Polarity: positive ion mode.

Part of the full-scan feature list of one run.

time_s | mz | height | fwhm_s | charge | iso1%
308 | 344.872 | 2.4e3 | 9 | - | -
308 | 221.020 | 2.2e3 | 4 | - | -
309 | 355.368 | 8.6e3 | 3 | 1 | 22
309 | 234.040 | 2.2e3 | 3 | - | -
309 | 174.992 | 5.1e3 | 4 | - | -
309 | 331.000 | 3.6e3 | 4 | - | -
309 | 412.954 | 2.9e3 | 4 | - | -
310 | 352.985 | 6.7e3 | 4 | - | -
310 | 252.994 | 6.0e3 | 3 | - | -
310 | 219.899 | 3.2e3 | 3 | - | -
310 | 410.959 | 3.1e3 | 5 | - | -
310 | 412.959 | 2.8e3 | 4 | - | -
310 | 790.550 | 2.6e3 | 3 | - | -
310 | 195.968 | 2.2e3 | 12 | - | -
310 | 348.217 | 2.4e3 | 2 | - | -
311 | 256.299 | 6.8e3 | 3 | - | -
311 | 221.023 | 2.0e3 | 3 | - | -
311 | 400.273 | 2.1e3 | 3 | - | -
311 | 278.027 | 4.2e3 | 4 | - | -
312 | 419.345 | 3.0e3 | 3 | - | -
312 | 228.270 | 5.7e3 | 3 | - | -
312 | 297.872 | 2.5e3 | 21 | - | -
312 | 245.914 | 2.4e3 | 6 | - | -
312 | 788.609 | 2.6e3 | 6 | - | -
312 | 189.963 | 2.2e3 | 19 | - | -
312 | 126.992 | 6.2e3 | 15 | - | -
312 | 228.267 | 4.7e3 | 3 | - | -
312 | 256.954 | 4.4e3 | 12 | - | -
312 | 215.924 | 2.7e3 | 3 | - | -
312 | 221.020 | 2.2e3 | 3 | - | -
313 | 282.907 | 3.5e3 | 6 | - | -
313 | 241.976 | 3.4e3 | 3 | - | -
313 | 322.345 | 2.9e3 | 3 | - | -
313 | 239.088 | 2.0e3 | 4 | - | -
313 | 215.927 | 2.6e3 | 4 | - | -
314 | 236.999 | 7.7e3 | 3 | - | -
314 | 414.759 | 2.8e3 | 14 | 2 | 49
314 | 412.777 | 2.3e3 | 11 | - | -
314 | 184.985 | 2.2e3 | 13 | - | -
314 | 261.110 | 2.9e3 | 2 | - | -
314 | 628.535 | 2.6e3 | 3 | - | -
314 | 219.899 | 3.8e3 | 3 | - | -
315 | 301.077 | 3.8e3 | 5 | - | -
315 | 216.086 | 2.6e3 | 2 | - | -
315 | 301.072 | 3.9e3 | 6 | - | -
315 | 603.526 | 3.2e3 | 3 | - | -
315 | 463.260 | 2.9e3 | 11 | - | -
315 | 752.556 | 2.1e3 | 4 | - | -
315 | 344.875 | 2.6e3 | 11 | - | -
316 | 282.903 | 3.6e3 | 4 | - | -
316 | 398.761 | 2.6e3 | 25 | 2 | 54
316 | 784.582 | 2.3e3 | 23 | - | -
316 | 791.557 | 2.2e3 | 15 | - | -
316 | 223.990 | 2.1e3 | 3 | - | -
316 | 125.082 | 4.5e3 | 5 | - | -
316 | 289.926 | 2.4e3 | 3 | - | -
316 | 216.950 | 2.2e3 | 10 | - | -
316 | 249.915 | 2.2e3 | 3 | - | -
316 | 266.932 | 2.0e3 | 3 | - | -
316 | 168.028 | 4.9e3 | 2 | - | -
316 | 256.958 | 3.7e3 | 5 | - | -
316 | 278.024 | 3.6e3 | 3 | - | -
317 | 605.541 | 5.0e3 | 4 | - | -
317 | 759.571 | 2.7e3 | 13 | - | -
317 | 354.285 | 2.3e3 | 15 | - | -
317 | 247.894 | 2.5e3 | 4 | - | -
317 | 147.038 | 6.6e3 | 4 | - | -
317 | 445.359 | 5.2e3 | 3 | - | -
317 | 236.070 | 2.4e3 | 16 | - | -
317 | 413.336 | 2.2e3 | 7 | - | -
317 | 218.151 | 6.6e3 | 10 | - | -
317 | 445.365 | 5.3e3 | 3 | 1 | 31
317 | 225.911 | 4.8e3 | 17 | - | -
317 | 752.561 | 2.7e3 | 4 | - | -
317 | 234.037 | 2.2e3 | 4 | - | -
317 | 369.348 | 2.1e3 | 4 | - | -
318 | 168.024 | 5.3e3 | 2 | - | -
318 | 289.922 | 2.3e3 | 3 | - | -
318 | 166.104 | 2.1e3 | 7 | - | -
318 | 177.951 | 5.2e3 | 33 | - | -
318 | 165.989 | 3.1e3 | 20 | - | -
318 | 302.929 | 2.1e3 | 22 | - | -
318 | 261.110 | 3.0e3 | 3 | - | -
318 | 245.917 | 2.7e3 | 8 | - | -
318 | 260.925 | 2.0e3 | 4 | - | -
319 | 215.093 | 6.8e3 | 123 | - | -
319 | 603.533 | 4.0e3 | 17 | - | -
319 | 219.899 | 3.5e3 | 2 | - | -
319 | 213.140 | 2.3e3 | 3 | - | -
319 | 257.975 | 2.3e3 | 13 | - | -
319 | 369.309 | 5.5e3 | 2 | 1 | 27
319 | 242.285 | 3.0e3 | 3 | - | -
319 | 759.564 | 2.7e3 | 3 | - | -
319 | 215.924 | 2.2e3 | 1 | - | -
319 | 413.785 | 2.2e3 | 17 | 2 | 42
319 | 239.088 | 2.1e3 | 2 | - | -
320 | 299.894 | 2.1e3 | 19 | - | -
320 | 289.927 | 2.6e3 | 5 | - | -
320 | 260.922 | 2.0e3 | 3 | - | -
321 | 147.034 | 6.7e3 | 4 | - | -
321 | 414.752 | 2.5e3 | 9 | - | -
321 | 784.570 | 2.2e3 | 7 | - | -
321 | 236.999 | 7.2e3 | 4 | - | -
321 | 168.027 | 5.9e3 | 4 | - | -
321 | 301.077 | 4.0e3 | 2 | - | -
321 | 219.896 | 3.4e3 | 3 | - | -
321 | 241.976 | 3.4e3 | 4 | - | -
321 | 350.256 | 2.3e3 | 4 | - | -
321 | 469.150 | 2.1e3 | 2 | - | -
322 | 788.616 | 2.4e3 | 14 | - | -
322 | 234.040 | 2.3e3 | 5 | - | -
322 | 302.923 | 2.1e3 | 3 | - | -
322 | 229.939 | 2.1e3 | 5 | - | -
322 | 282.903 | 3.5e3 | 5 | - | -
322 | 215.924 | 2.3e3 | 3 | - | -
323 | 399.769 | 5.3e3 | 58 | 2 | 39
323 | 182.961 | 2.4e3 | 67 | - | -
323 | 412.776 | 2.3e3 | 6 | - | -
323 | 148.086 | 2.0e3 | 19 | - | -
323 | 261.110 | 3.4e3 | 4 | - | -
323 | 606.550 | 2.5e3 | 14 | - | -
323 | 627.528 | 4.4e3 | 2 | 1 | 47
323 | 256.954 | 3.9e3 | 15 | - | -
323 | 759.564 | 3.1e3 | 2 | - | -
323 | 463.260 | 2.8e3 | 14 | 2 | 63
324 | 278.024 | 3.5e3 | 6 | - | -
324 | 398.763 | 2.5e3 | 5 | - | -
324 | 605.553 | 5.1e3 | 5 | - | -
324 | 454.175 | 2.2e3 | 5 | - | -
324 | 415.211 | 7.8e3 | 4 | 1 | 24
324 | 147.036 | 6.5e3 | 11 | - | -
324 | 125.082 | 4.5e3 | 8 | - | -
324 | 219.899 | 3.3e3 | 4 | - | -
324 | 149.082 | 2.9e3 | 29 | - | -
325 | 514.315 | 2.7e3 | 3 | - | -
325 | 168.565 | 2.6e3 | 51 | - | -
325 | 217.104 | 3.5e3 | 11 | - | -
325 | 82.537 | 2.0e3 | 84 | - | -
325 | 627.534 | 5.1e3 | 35 | - | -
325 | 257.975 | 2.3e3 | 6 | - | -
325 | 148.089 | 2.1e3 | 3 | - | -
326 | 126.993 | 6.2e3 | 5 | - | -
326 | 414.759 | 3.0e3 | 13 | - | -
326 | 398.760 | 2.6e3 | 14 | - | -
326 | 236.070 | 2.4e3 | 9 | - | -
326 | 266.932 | 2.1e3 | 11 | - | -
326 | 234.037 | 2.0e3 | 4 | - | -
326 | 245.920 | 2.6e3 | 3 | - | -
327 | 236.999 | 7.3e3 | 13 | - | -
327 | 362.170 | 3.0e3 | 3 | - | -
327 | 784.582 | 2.5e3 | 7 | - | -
327 | 759.574 | 3.1e3 | 3 | - | -
327 | 782.567 | 2.0e3 | 2 | - | -
327 | 272.936 | 8.4e3 | 7 | - | -
327 | 260.925 | 2.0e3 | 9 | - | -
327 | 604.540 | 2.0e3 | 4 | - | -
328 | 168.024 | 5.1e3 | 36 | - | -
328 | 788.604 | 2.4e3 | 4 | - | -
328 | 218.151 | 5.8e3 | 2 | - | -
328 | 786.595 | 4.8e3 | 10 | - | -
328 | 165.989 | 3.8e3 | 10 | - | -
328 | 395.325 | 3.3e3 | 3 | - | -
328 | 759.564 | 2.5e3 | 3 | - | -
328 | 249.918 | 2.3e3 | 5 | - | -
329 | 247.891 | 2.1e3 | 2 | - | -
329 | 216.950 | 2.1e3 | 4 | - | -
329 | 301.073 | 4.6e3 | 66 | - | -
329 | 606.558 | 2.4e3 | 5 | - | -
329 | 218.148 | 5.8e3 | 3 | - | -
329 | 293.207 | 3.2e3 | 6 | - | -
329 | 371.266 | 3.2e3 | 26 | 2 | 57
329 | 156.543 | 2.2e3 | 14 | - | -
330 | 289.926 | 2.7e3 | 6 | - | -
330 | 245.917 | 2.5e3 | 3 | - | -
330 | 420.295 | 7.8e3 | 3 | - | -
330 | 311.149 | 2.3e3 | 4 | - | -
331 | 319.194 | 5.7e3 | 3 | - | -
331 | 192.939 | 5.5e3 | 2 | - | -
331 | 100.110 | 5.2e3 | 2 | - | -
331 | 259.989 | 3.8e3 | 3 | - | -
331 | 200.937 | 3.7e3 | 2 | - | -
331 | 204.889 | 2.8e3 | 63 | - | -
331 | 279.910 | 2.0e3 | 3 | - | -
331 | 258.278 | 2.9e3 | 3 | - | -
331 | 534.255 | 2.4e3 | 3 | - | -
331 | 186.956 | 2.1e3 | 14 | - | -
331 | 119.068 | 2.2e3 | 137 | - | -
332 | 318.299 | 7.4e3 | 3 | - | -
332 | 257.975 | 2.2e3 | 3 | - | -
332 | 218.151 | 5.6e3 | 8 | - | -
332 | 478.328 | 3.0e3 | 35 | - | -
332 | 158.155 | 2.0e3 | 39 | - | -
333 | 605.553 | 5.5e3 | 4 | - | -
333 | 344.872 | 2.7e3 | 12 | - | -
333 | 577.517 | 2.6e3 | 60 | 1 | 41
333 | 759.575 | 2.4e3 | 2 | - | -
333 | 223.990 | 2.3e3 | 7 | - | -
333 | 229.942 | 2.0e3 | 3 | - | -
333 | 229.142 | 4.6e3 | 3 | - | -
333 | 219.896 | 3.0e3 | 2 | - | -
